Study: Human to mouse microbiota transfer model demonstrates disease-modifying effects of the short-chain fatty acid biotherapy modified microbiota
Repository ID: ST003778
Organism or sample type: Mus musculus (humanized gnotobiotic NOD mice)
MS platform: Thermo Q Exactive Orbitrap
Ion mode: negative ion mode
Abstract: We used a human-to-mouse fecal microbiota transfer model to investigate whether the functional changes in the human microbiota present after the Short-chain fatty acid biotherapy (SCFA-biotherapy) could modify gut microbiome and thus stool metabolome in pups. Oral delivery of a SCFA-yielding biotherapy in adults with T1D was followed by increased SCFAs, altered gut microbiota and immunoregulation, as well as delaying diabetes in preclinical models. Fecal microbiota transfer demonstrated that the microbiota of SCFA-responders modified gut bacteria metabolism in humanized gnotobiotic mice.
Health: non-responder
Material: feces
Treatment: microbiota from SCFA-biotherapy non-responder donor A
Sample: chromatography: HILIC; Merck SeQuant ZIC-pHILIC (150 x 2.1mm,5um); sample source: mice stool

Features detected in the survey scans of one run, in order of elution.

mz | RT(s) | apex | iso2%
449.107 | 533 | 4.1e5 | -
381.166 | 533 | 3.2e5 | -
117.056 | 534 | 9.1e5 | -
298.107 | 534 | 6.7e5 | -
421.161 | 534 | 5.9e5 | -
205.035 | 534 | 4.7e5 | -
411.141 | 534 | 3.4e5 | -
430.135 | 534 | 3.3e5 | -
421.132 | 534 | 2.7e5 | -
157.014 | 535 | 2.6e6 | -
255.099 | 535 | 2.6e6 | -
219.051 | 535 | 1.1e6 | -
318.066 | 535 | 1.0e6 | -
230.066 | 535 | 8.5e5 | -
355.150 | 535 | 6.8e5 | -
341.135 | 535 | 5.1e5 | -
161.035 | 535 | 5.1e5 | -
382.114 | 535 | 3.4e5 | -
276.087 | 535 | 3.4e5 | -
339.072 | 535 | 3.4e5 | -
223.046 | 535 | 3.2e5 | -
248.056 | 535 | 3.0e5 | -
161.031 | 535 | 6.8e5 | -
236.079 | 535 | 5.9e5 | -
376.152 | 535 | 4.5e5 | -
184.070 | 535 | 4.4e5 | -
167.038 | 535 | 3.8e5 | -
378.167 | 535 | 3.6e5 | -
346.114 | 536 | 8.5e5 | -
210.088 | 536 | 4.9e5 | -
344.135 | 536 | 2.9e5 | -
465.151 | 536 | 2.8e5 | -
193.017 | 537 | 1.9e6 | -
154.062 | 537 | 1.0e6 | -
195.089 | 537 | 9.4e5 | -
229.036 | 537 | 5.8e5 | -
143.071 | 537 | 3.7e5 | -
563.140 | 537 | 3.6e5 | -
304.083 | 537 | 3.5e5 | -
486.161 | 537 | 3.1e5 | -
217.036 | 537 | 3.1e5 | -
329.135 | 537 | 3.0e5 | -
739.496 | 537 | 2.8e5 | -
407.132 | 537 | 2.7e5 | -
158.082 | 537 | 2.6e5 | -
356.099 | 537 | 2.5e5 | -
145.066 | 538 | 8.2e5 | -
391.172 | 538 | 5.7e5 | -
486.209 | 538 | 2.8e5 | -
337.057 | 538 | 2.8e5 | -
144.030 | 539 | 4.3e5 | -
153.067 | 539 | 3.1e5 | -
105.055 | 539 | 2.9e5 | -
257.103 | 539 | 2.5e5 | -
274.141 | 539 | 2.4e5 | -
159.066 | 539 | 2.4e5 | -
267.098 | 540 | 1.2e6 | -
109.029 | 540 | 6.6e5 | -
637.140 | 540 | 6.0e5 | -
201.088 | 540 | 5.0e5 | -
318.568 | 540 | 3.8e5 | -
186.041 | 540 | 2.6e5 | -
432.177 | 540 | 2.4e5 | -
147.066 | 541 | 2.5e6 | -
382.162 | 541 | 1.6e6 | -
177.077 | 541 | 7.4e5 | -
557.146 | 541 | 4.3e5 | -
325.140 | 541 | 4.1e5 | -
435.177 | 541 | 3.8e5 | -
421.133 | 541 | 2.8e5 | -
290.114 | 542 | 3.6e5 | -
432.150 | 542 | 3.6e5 | -
290.067 | 542 | 2.8e5 | -
267.110 | 543 | 8.6e5 | -
232.119 | 543 | 6.8e5 | -
375.129 | 543 | 3.7e5 | -
315.121 | 543 | 3.6e5 | -
344.106 | 543 | 3.2e5 | -
198.088 | 543 | 3.1e5 | -
140.035 | 543 | 3.1e5 | -
204.042 | 543 | 3.0e5 | -
203.038 | 543 | 2.9e5 | -
254.115 | 543 | 2.6e5 | -
177.040 | 544 | 2.2e6 | -
229.099 | 544 | 6.3e5 | -
219.740 | 544 | 5.7e5 | -
232.028 | 544 | 4.3e5 | -
267.018 | 544 | 2.9e5 | -
426.143 | 544 | 2.5e5 | -
129.019 | 545 | 1.2e6 | -
150.042 | 545 | 5.7e5 | -
209.082 | 545 | 4.1e5 | -
294.146 | 545 | 3.4e5 | -
568.137 | 545 | 3.1e5 | -
158.082 | 545 | 2.6e5 | -
229.119 | 545 | 1.8e6 | -
130.051 | 545 | 8.3e5 | -
314.124 | 545 | 8.3e5 | -
345.117 | 545 | 4.0e5 | -
153.056 | 545 | 3.8e5 | -
184.044 | 545 | 3.8e5 | -
360.129 | 545 | 3.7e5 | -
289.566 | 545 | 3.3e5 | -
209.057 | 545 | 3.2e5 | -
303.108 | 545 | 2.5e5 | -
383.097 | 545 | 2.4e5 | -
207.087 | 546 | 1.1e6 | -
269.149 | 546 | 5.4e5 | -
222.078 | 546 | 4.8e5 | -
330.115 | 548 | 2.6e6 | -
156.030 | 548 | 8.4e5 | -
437.156 | 548 | 6.3e5 | -
135.045 | 548 | 4.2e5 | -
357.082 | 548 | 3.5e5 | -
296.114 | 548 | 3.2e5 | -
155.035 | 549 | 1.1e6 | -
151.040 | 549 | 5.5e5 | -
257.114 | 549 | 2.7e5 | -
580.138 | 549 | 2.4e5 | -
234.063 | 550 | 2.3e6 | -
266.103 | 550 | 1.3e6 | -
178.087 | 550 | 7.0e5 | -
218.075 | 550 | 3.0e5 | -
283.566 | 550 | 2.9e5 | -
289.128 | 550 | 2.7e5 | -
263.034 | 550 | 2.4e5 | -
148.077 | 551 | 2.4e6 | -
178.018 | 551 | 1.2e6 | -
120.045 | 551 | 1.1e6 | -
256.130 | 551 | 9.8e5 | -
221.013 | 551 | 5.0e5 | -
243.018 | 551 | 3.4e5 | -
258.062 | 551 | 3.0e5 | -
158.046 | 551 | 2.4e5 | -
211.028 | 552 | 1.1e6 | -
333.028 | 552 | 3.2e5 | -
377.156 | 552 | 2.5e5 | -
191.002 | 553 | 1.5e6 | -
268.060 | 553 | 5.6e5 | -
100.053 | 553 | 2.4e5 | -
191.056 | 554 | 2.6e6 | -
223.063 | 554 | 1.1e6 | -
297.036 | 554 | 5.2e5 | -
251.023 | 554 | 4.9e5 | -
112.040 | 554 | 3.3e5 | -
125.044 | 554 | 2.7e5 | -
413.157 | 554 | 2.6e5 | -
347.125 | 554 | 8.7e5 | -
537.124 | 554 | 6.0e5 | -
229.083 | 554 | 5.2e5 | -
291.054 | 554 | 4.6e5 | -
122.025 | 554 | 2.7e5 | -
331.162 | 554 | 2.4e5 | -
184.061 | 555 | 2.1e6 | -
307.050 | 555 | 1.2e6 | -
370.114 | 555 | 7.1e5 | -
404.196 | 555 | 4.2e5 | -
174.056 | 555 | 3.8e5 | -
284.126 | 555 | 3.2e5 | -
486.209 | 555 | 2.6e5 | -
210.041 | 556 | 9.2e5 | -
167.002 | 556 | 5.8e5 | -
267.135 | 556 | 3.5e5 | -
222.974 | 556 | 3.0e5 | -
195.032 | 556 | 2.5e5 | -
371.218 | 557 | 9.1e5 | -
191.083 | 557 | 5.2e5 | -
357.250 | 557 | 5.1e5 | -
450.138 | 557 | 2.6e5 | -
248.056 | 558 | 5.8e5 | -
204.033 | 558 | 4.6e5 | -
369.049 | 558 | 3.7e5 | -
385.257 | 558 | 2.5e5 | -
170.094 | 558 | 2.3e5 | -
236.104 | 559 | 1.6e6 | -
134.047 | 559 | 1.5e6 | -
182.046 | 559 | 1.4e6 | -
238.083 | 559 | 1.4e6 | -
216.078 | 559 | 3.6e5 | -
349.140 | 559 | 3.6e5 | -
335.061 | 559 | 3.3e5 | -
97.029 | 559 | 3.2e5 | -
205.017 | 559 | 2.6e5 | -
169.098 | 559 | 2.6e5 | -
295.082 | 559 | 2.3e5 | -
131.035 | 560 | 9.2e5 | -
390.050 | 560 | 5.2e5 | -
209.046 | 560 | 2.9e5 | -
380.134 | 560 | 2.7e5 | -
195.077 | 561 | 7.8e5 | -
239.103 | 561 | 7.1e5 | -
173.093 | 561 | 4.3e5 | -
399.584 | 561 | 4.0e5 | -
282.062 | 561 | 4.0e5 | -
268.094 | 561 | 3.5e5 | -
306.119 | 561 | 2.9e5 | -
287.150 | 561 | 2.6e5 | -
397.127 | 561 | 2.5e5 | -
110.976 | 562 | 2.3e6 | -
190.018 | 562 | 1.5e6 | -
